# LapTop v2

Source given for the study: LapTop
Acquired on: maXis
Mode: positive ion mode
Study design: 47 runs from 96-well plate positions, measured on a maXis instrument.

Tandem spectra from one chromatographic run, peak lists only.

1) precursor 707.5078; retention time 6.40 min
main peaks	705.449, 705.429, 704.425, 703.439, 660.463, 651.453, 507.330, 441.300, 361.244, 356.287, 355.282, 325.214, 227.129, 184.073

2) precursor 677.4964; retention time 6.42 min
main peaks	675.414, 674.439, 673.422, 489.303, 428.313, 409.171, 390.300, 351.211, 249.149, 203.179, 171.098, 130.032, 109.067, 86.000

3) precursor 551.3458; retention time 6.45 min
main peaks	551.338, 548.357, 311.259
other peaks	549.355, 547.348, 491.339, 266.203, 263.197, 263.162, 226.957, 187.113, 174.048, 167.142, 110.027

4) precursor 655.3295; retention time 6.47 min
main peaks	653.427, 600.249, 599.253, 543.187, 487.122, 369.184, 365.119, 355.275, 313.118, 211.099, 201.157, 183.063, 181.027, 175.014

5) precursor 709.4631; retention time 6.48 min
main peaks	707.490
other peaks	706.464, 521.341, 519.318, 437.215, 369.215, 355.282, 353.197, 157.098, 125.097, 123.081, 107.084, 95.082

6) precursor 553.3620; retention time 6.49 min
main peaks	551.345, 550.379, 494.327, 493.338, 267.161, 259.093, 116.074, 95.086
other peaks	263.133, 244.139, 195.096, 193.112, 159.116, 91.061

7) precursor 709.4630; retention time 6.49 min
main peaks	707.488
other peaks	705.446, 693.464, 691.437, 521.354, 521.320, 519.319, 368.167, 291.200, 227.125, 211.091, 190.106, 171.105, 119.085

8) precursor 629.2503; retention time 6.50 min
main peaks	627.382, 507.205, 429.260, 410.132, 409.123, 407.335, 379.230, 317.177, 267.225, 261.103, 173.136, 161.096, 143.090, 105.037

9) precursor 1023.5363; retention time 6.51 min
main peaks	1021.606, 1020.796, 1020.662, 958.975, 787.517, 569.266, 495.349, 493.326, 478.255, 411.311, 339.174, 337.203, 167.112, 105.075

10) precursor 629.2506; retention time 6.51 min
main peaks	409.131, 349.194, 317.172, 261.109, 117.068
other peaks	627.393, 507.215, 490.909, 335.180, 317.120, 260.879, 173.149, 173.090, 121.101

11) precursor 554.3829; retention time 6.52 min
main peaks	552.339, 551.335
other peaks	537.347, 519.378, 511.296, 371.230, 367.190, 311.256, 283.156, 237.113, 225.130, 203.140, 187.219, 177.046

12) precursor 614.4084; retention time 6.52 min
main peaks	612.412, 612.372, 611.378, 599.458, 553.345, 438.345, 366.128, 363.294, 331.201, 329.237, 311.257, 303.152, 279.176, 159.120

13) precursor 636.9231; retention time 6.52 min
main peaks	635.410, 635.400, 634.435, 634.413, 634.332, 633.444, 633.411, 633.328, 317.173
other peaks	635.319, 213.112, 199.150, 157.103, 119.086

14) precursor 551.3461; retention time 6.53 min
main peaks	549.365, 548.356, 491.327, 481.293, 289.142, 237.154
other peaks	328.175, 307.073, 285.136, 279.242, 220.140, 176.121, 147.045, 123.084

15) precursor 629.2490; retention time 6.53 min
main peaks	627.406, 593.378, 592.880, 592.385, 410.131, 409.123, 388.248, 267.156, 262.110, 261.109, 254.159, 204.111, 144.089, 105.035

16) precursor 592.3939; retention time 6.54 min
main peaks	590.393, 589.391, 552.335, 551.330, 267.156
other peaks	589.863, 553.349, 393.275, 390.283, 335.306, 177.112, 143.069, 109.068, 107.087

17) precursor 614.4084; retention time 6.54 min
main peaks	612.407, 612.366, 611.398, 610.870, 553.343, 531.391, 388.251, 347.257, 311.246, 277.212, 265.139, 229.146, 223.090, 211.085

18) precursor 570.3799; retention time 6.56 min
main peaks	568.371, 567.424, 567.378, 533.364, 527.332, 395.246, 381.325, 366.307, 333.234, 243.174, 243.131, 211.079, 178.119, 175.030

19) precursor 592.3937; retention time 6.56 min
main peaks	590.381, 589.407, 589.397, 589.361, 554.347, 553.351, 552.339, 551.336
other peaks	590.877, 413.368, 312.251, 311.255, 265.143, 121.100

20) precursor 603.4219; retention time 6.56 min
main peaks	601.386, 601.371, 570.857, 570.360, 564.328, 560.367, 211.102, 173.110, 163.075, 159.117
other peaks	571.389, 454.116, 179.102, 177.152

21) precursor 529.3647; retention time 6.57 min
main peaks	451.323, 230.125, 203.178, 201.123, 191.179, 189.129, 187.109, 173.131, 171.114, 169.102, 159.118, 157.101, 131.085, 119.086

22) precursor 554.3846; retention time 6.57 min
main peaks	552.369, 552.338, 551.338, 537.376, 495.304, 493.324, 395.230, 356.267, 285.192, 281.147, 239.118, 227.124, 214.869, 181.152

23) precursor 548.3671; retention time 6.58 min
main peaks	546.355, 545.404, 545.349
other peaks	545.444, 510.322, 411.287, 397.233, 335.217, 334.212, 311.260, 257.116, 249.101, 235.135, 181.126

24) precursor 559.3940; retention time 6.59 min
main peaks	557.361, 556.361, 543.315, 526.837, 526.336, 479.337, 321.244, 319.234, 261.120, 257.214
other peaks	165.106, 161.099, 151.111, 108.985

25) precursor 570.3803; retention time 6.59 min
main peaks	568.384, 568.338, 567.375, 567.285, 555.412, 550.451, 532.194, 383.233, 350.191, 321.238, 295.155, 273.172, 159.119, 135.117

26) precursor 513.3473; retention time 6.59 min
main peaks	511.346, 510.348, 424.244, 379.199, 343.233, 314.272, 287.218, 239.135, 199.180, 185.160, 179.073, 133.102, 131.089, 121.102

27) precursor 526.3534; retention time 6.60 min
main peaks	524.356, 524.318, 523.357, 511.323, 391.302, 383.303, 317.251, 262.151, 227.130, 209.121, 191.177, 189.164, 177.162, 149.134

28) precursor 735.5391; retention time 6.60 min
main peaks	733.451, 717.457, 676.551, 604.415, 552.393, 547.349, 529.365, 426.841, 353.212, 305.149, 295.158, 277.150, 184.069, 169.083

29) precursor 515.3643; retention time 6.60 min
main peaks	513.336, 512.376, 288.144, 227.130, 125.098
other peaks	512.308, 319.224, 287.150, 247.126, 245.139, 232.839, 213.179, 199.165, 171.096

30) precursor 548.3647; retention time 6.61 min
main peaks	546.348, 545.343, 506.353, 249.105, 159.120
other peaks	545.412, 462.726, 391.206, 384.227, 361.243, 343.217, 321.240, 220.881, 171.098

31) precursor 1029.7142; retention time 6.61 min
main peaks	1027.655, 1027.637, 1025.632, 747.453, 651.418, 635.347, 585.325, 575.386, 561.381, 345.200, 311.662, 249.149, 245.142, 105.070

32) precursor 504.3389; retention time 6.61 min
main peaks	502.811, 502.374, 502.330, 502.315, 501.386, 486.387, 441.651, 421.243, 293.207, 233.116, 191.072, 188.110, 169.052, 133.063

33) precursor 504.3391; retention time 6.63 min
main peaks	502.341, 501.376, 501.270, 465.314, 464.361, 331.190, 294.212, 293.209, 274.181, 273.179, 233.114, 166.087, 127.083, 125.095

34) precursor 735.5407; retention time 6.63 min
main peaks	733.461, 732.482, 692.450, 549.341, 531.344, 389.189, 378.208, 303.153, 229.188, 211.134, 125.095, 120.879
other peaks	717.449, 239.148

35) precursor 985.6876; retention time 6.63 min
main peaks	983.632, 983.591, 983.485, 982.621, 981.688, 910.570, 873.534, 523.363, 497.247, 438.318, 389.287, 281.210, 250.152, 168.159

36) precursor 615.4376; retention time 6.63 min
main peaks	613.409, 611.732, 548.367, 427.055, 401.298, 369.257, 312.221, 301.169, 260.199, 230.201, 221.197, 211.177, 186.092, 95.084

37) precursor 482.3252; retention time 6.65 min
main peaks	480.338, 479.310, 479.250, 467.347, 307.683, 276.158, 197.079, 187.159, 182.902, 175.147, 121.920, 115.046, 109.102, 97.102

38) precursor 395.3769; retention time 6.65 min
main peaks	267.158, 199.145, 185.131, 158.101, 147.116, 145.102, 137.131, 133.099, 131.086, 128.058, 124.991, 117.069, 105.070, 95.085

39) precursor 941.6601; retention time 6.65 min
main peaks	939.577, 939.522, 615.418, 546.353, 469.285, 458.560, 455.240, 419.209, 355.289, 227.129, 197.140, 192.105, 184.079, 121.100

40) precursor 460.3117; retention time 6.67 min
main peaks	458.359, 458.310, 457.313, 457.286, 441.329, 416.289, 297.215, 285.237, 227.169, 145.101, 135.046, 126.065, 109.104, 109.066

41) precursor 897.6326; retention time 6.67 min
main peaks	895.549, 894.547, 893.602, 639.328, 529.303, 523.336, 521.359, 515.369, 438.264, 427.205, 252.134, 247.138, 227.141, 139.078

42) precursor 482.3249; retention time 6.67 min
main peaks	480.311, 479.328, 479.253, 443.320, 425.297, 424.404, 365.271, 336.200, 325.285, 307.241, 189.167, 173.154, 172.127, 161.099

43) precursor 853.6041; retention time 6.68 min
main peaks	851.531, 850.572, 850.519, 808.013, 807.994, 537.321, 351.233, 285.136, 209.119, 184.072, 167.116, 137.131, 106.988, 95.045

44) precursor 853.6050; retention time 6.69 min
main peaks	851.549, 850.561, 850.512, 842.539, 807.987, 777.183, 437.315, 419.201, 289.184, 245.939, 211.089, 183.101, 133.114, 107.085

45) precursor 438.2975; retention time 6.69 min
main peaks	436.306, 435.778, 435.319, 435.276, 400.375, 387.872, 382.731, 382.342, 371.264, 226.121, 217.873, 180.185, 168.138, 138.099

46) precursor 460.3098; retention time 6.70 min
main peaks	458.328, 458.300, 445.318, 444.351, 416.362, 335.249, 331.201, 323.251, 231.120, 185.135, 153.092, 153.000, 147.110, 137.136

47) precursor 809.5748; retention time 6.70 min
main peaks	807.525, 184.072, 109.100
other peaks	806.492, 805.475, 647.748, 539.349, 485.303, 427.215, 393.295, 321.220, 231.137, 168.959, 161.096

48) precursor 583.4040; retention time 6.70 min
main peaks	581.388, 581.358, 580.407, 580.377, 560.871, 517.298, 483.263, 465.759, 435.268, 313.270, 288.125, 239.092, 200.142, 166.094

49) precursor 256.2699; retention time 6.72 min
main peaks	212.228, 202.144, 200.195, 187.876, 181.155, 180.885, 172.166, 170.153, 158.157, 134.150, 121.847, 98.958, 97.942, 97.100

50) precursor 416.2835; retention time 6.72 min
main peaks	414.328, 413.307, 383.343, 379.313, 377.366, 317.227, 301.133, 297.198, 291.266, 189.135, 188.154, 154.119, 149.024, 111.081

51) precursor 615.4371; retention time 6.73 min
main peaks	613.399, 612.385, 409.345, 389.205, 375.240, 264.887, 233.207, 229.154, 195.138, 159.112, 145.109, 143.086, 129.093, 125.064

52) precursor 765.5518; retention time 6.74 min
main peaks	763.502, 763.458, 762.516, 761.777, 435.281, 428.247, 323.137, 241.098, 237.128, 184.074, 171.070, 137.098, 120.093, 107.102

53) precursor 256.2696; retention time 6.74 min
main peaks	256.266
other peaks	238.253, 200.201, 197.931, 196.808, 186.999, 170.186, 169.070, 169.016, 158.154, 149.938, 128.837, 105.072, 47.052

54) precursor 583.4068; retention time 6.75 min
main peaks	581.374, 580.382, 107.084
other peaks	566.381, 363.735, 308.175, 273.152, 249.127, 244.162, 229.164, 213.167, 198.082, 177.226, 119.962

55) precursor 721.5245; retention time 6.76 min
main peaks	719.465, 718.465, 717.446, 702.490, 678.419, 547.362, 533.325, 466.330, 465.330, 463.303, 419.246, 223.097, 219.171, 200.156

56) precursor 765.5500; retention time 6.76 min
main peaks	763.504, 762.481, 761.430, 693.454, 665.799, 539.361, 465.335, 427.248, 375.768, 367.210, 329.203, 184.070, 121.069, 95.088

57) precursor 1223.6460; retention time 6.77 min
main peaks	1220.727, 813.505, 794.279, 717.402, 678.414, 603.399, 551.375, 535.231, 257.148, 233.824, 209.217, 184.080, 169.123, 163.119

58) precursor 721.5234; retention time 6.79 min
main peaks	719.453, 717.471, 451.219, 387.259
other peaks	561.361, 547.357, 465.330, 441.233, 262.088, 228.112, 201.130, 187.108, 176.068, 157.103

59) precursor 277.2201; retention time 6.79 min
main peaks	151.063, 150.054
other peaks	246.129, 232.096, 219.064, 183.141, 166.087, 152.066, 135.060, 134.061, 127.961, 123.106, 121.867, 106.066

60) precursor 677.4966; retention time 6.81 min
main peaks	675.443, 675.433, 674.772, 570.358, 538.365, 351.282, 350.270, 349.269, 349.152, 291.185, 241.237, 173.138, 135.078, 109.097

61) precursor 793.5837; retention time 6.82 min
main peaks	791.577, 791.496, 790.491, 789.483, 766.035, 745.491, 606.426, 606.382, 554.339, 467.314, 465.328, 420.232, 345.189, 184.072

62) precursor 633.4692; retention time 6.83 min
main peaks	631.415, 630.405, 353.270, 334.181, 333.160, 331.146, 317.171
other peaks	455.754, 393.339, 187.104, 159.086, 125.942, 103.055, 46.930

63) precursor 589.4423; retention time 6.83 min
main peaks	412.366, 411.362
other peaks	587.380, 571.347, 413.369, 317.171, 135.121, 119.088, 107.049

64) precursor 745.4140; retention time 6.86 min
main peaks	385.196, 384.194
other peaks	743.467, 743.451, 741.468, 603.399, 419.238, 417.229, 384.251, 381.265, 353.176, 272.067, 267.125, 227.176

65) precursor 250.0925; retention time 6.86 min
main peaks	232.074, 204.079, 203.074, 177.071, 176.062
other peaks	205.078, 202.064, 195.074, 178.077, 175.056, 169.062, 151.054, 129.029, 104.052

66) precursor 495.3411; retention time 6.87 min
main peaks	493.317, 413.327, 184.074
other peaks	492.377, 480.326, 433.316, 405.380, 387.242, 326.280, 283.148, 225.234, 197.109, 137.150, 95.082

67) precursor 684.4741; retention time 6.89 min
main peaks	682.446, 681.465, 681.421, 680.457, 417.237, 384.194, 375.253, 323.254, 267.118, 173.100, 138.090, 107.083
other peaks	426.221, 97.029

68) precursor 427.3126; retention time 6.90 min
main peaks	425.287

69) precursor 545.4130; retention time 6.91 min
main peaks	543.398, 543.369, 484.376, 335.229, 286.238, 261.223, 244.155, 233.114, 201.122, 199.057, 191.004, 185.092, 121.099, 91.063

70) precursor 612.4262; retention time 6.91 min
main peaks	610.919, 610.400, 609.380, 595.856, 569.430, 560.749, 448.207, 366.215, 357.252, 203.053, 198.104, 186.860, 129.079, 99.055

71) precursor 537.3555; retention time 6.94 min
main peaks	537.349, 535.361, 458.353, 457.349
other peaks	514.859, 438.335, 397.301, 313.163, 269.219, 239.085, 227.073, 189.123, 171.189, 119.084

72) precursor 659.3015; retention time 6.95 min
main peaks	657.461, 657.425, 655.450, 515.286, 514.981, 422.256, 391.158, 363.204, 333.180, 317.168, 291.114, 242.041, 211.115, 201.122

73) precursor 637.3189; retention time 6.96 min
main peaks	582.247, 581.242, 525.178, 393.086, 337.023
other peaks	637.310, 635.407, 526.182, 469.117, 338.027, 295.112, 175.015, 163.014, 147.118

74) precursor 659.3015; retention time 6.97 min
main peaks	657.462, 656.444, 639.409, 477.315, 403.337, 363.174, 361.195, 317.173, 315.162, 211.091, 204.091, 193.123, 165.130, 100.115

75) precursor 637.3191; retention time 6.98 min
main peaks	635.439, 582.247, 581.248, 525.182, 469.120, 393.087, 337.024, 163.013, 141.075
other peaks	635.741, 633.442, 397.317, 147.117, 105.072

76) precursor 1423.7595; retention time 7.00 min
main peaks	1198.753, 861.147, 786.550, 385.307, 324.149, 319.146, 291.110, 287.119, 265.107, 163.145, 155.066, 131.080, 119.088, 99.085

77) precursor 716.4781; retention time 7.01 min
main peaks	714.472, 714.412, 713.467, 651.453, 569.362, 517.348, 507.392, 463.252, 408.272, 401.231, 359.212, 325.272, 311.273, 139.076

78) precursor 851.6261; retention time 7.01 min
main peaks	849.593, 849.551, 848.546, 847.555, 847.482, 809.007, 807.997, 691.456, 535.355, 441.217, 411.247, 409.297, 367.201, 137.060

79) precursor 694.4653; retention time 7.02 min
main peaks	692.370, 691.437, 691.364
other peaks	692.454, 679.483, 677.474, 507.364, 457.296, 427.359, 401.228, 363.924, 351.176, 347.254, 320.276

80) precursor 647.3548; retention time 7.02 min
main peaks	645.494, 645.439, 645.409, 644.977, 644.429, 632.748, 543.386, 531.350, 529.387, 527.384, 354.326, 239.077, 147.084, 142.940

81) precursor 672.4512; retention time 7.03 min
main peaks	670.436, 669.490, 669.433, 668.444, 654.665, 630.469, 497.496, 401.218, 343.274, 277.216, 237.169, 227.084, 157.083, 141.093

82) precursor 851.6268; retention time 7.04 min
main peaks	849.550, 849.488, 848.947, 848.631, 808.008, 806.563, 789.505, 787.464, 675.976, 661.467, 461.319, 419.298, 184.102, 135.046

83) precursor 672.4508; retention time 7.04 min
main peaks	670.457, 670.422, 669.421, 641.430, 617.401, 601.357, 591.456, 590.354, 489.324, 365.261, 359.219, 314.188, 279.239, 210.080

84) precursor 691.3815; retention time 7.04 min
main peaks	689.447, 688.469, 688.307, 576.353, 572.411, 571.414, 417.230, 379.242, 249.138, 184.071
other peaks	687.494, 571.472, 475.281, 165.997

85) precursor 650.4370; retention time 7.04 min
main peaks	648.434, 648.340, 647.446, 647.413, 647.341
other peaks	648.920, 647.976, 646.923, 646.416, 635.447, 582.869, 411.369, 363.871, 363.204

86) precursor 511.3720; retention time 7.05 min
main peaks	509.335
other peaks	473.806, 400.195, 301.260, 277.133, 271.993, 235.214, 212.099, 197.073, 170.106, 157.100, 135.126, 104.023, 102.977

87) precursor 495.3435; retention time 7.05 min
main peaks	493.344, 492.399, 458.270, 381.273, 375.173, 363.192, 321.234, 314.279, 296.287, 291.782, 205.084, 149.109, 147.117, 51.971

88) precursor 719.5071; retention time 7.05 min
main peaks	717.490, 717.456, 631.441, 463.342, 463.256, 439.330, 419.243, 365.144, 313.271, 294.223, 236.269, 184.111, 149.136, 107.050

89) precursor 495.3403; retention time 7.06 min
main peaks	493.339, 345.026, 232.075, 200.206, 170.197, 162.189, 158.983, 149.063, 129.068, 121.010, 113.109, 107.085, 107.005, 105.072

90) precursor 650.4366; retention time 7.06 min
main peaks	648.460, 648.345, 647.442, 647.400, 647.342, 283.262
other peaks	648.386, 580.414, 579.370, 363.193, 281.135, 251.238, 191.097, 129.093

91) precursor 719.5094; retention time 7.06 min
main peaks	717.491, 717.457, 717.210, 700.106, 650.917, 483.381, 477.329, 417.234, 401.219, 375.208, 319.224, 219.181, 179.143, 109.099
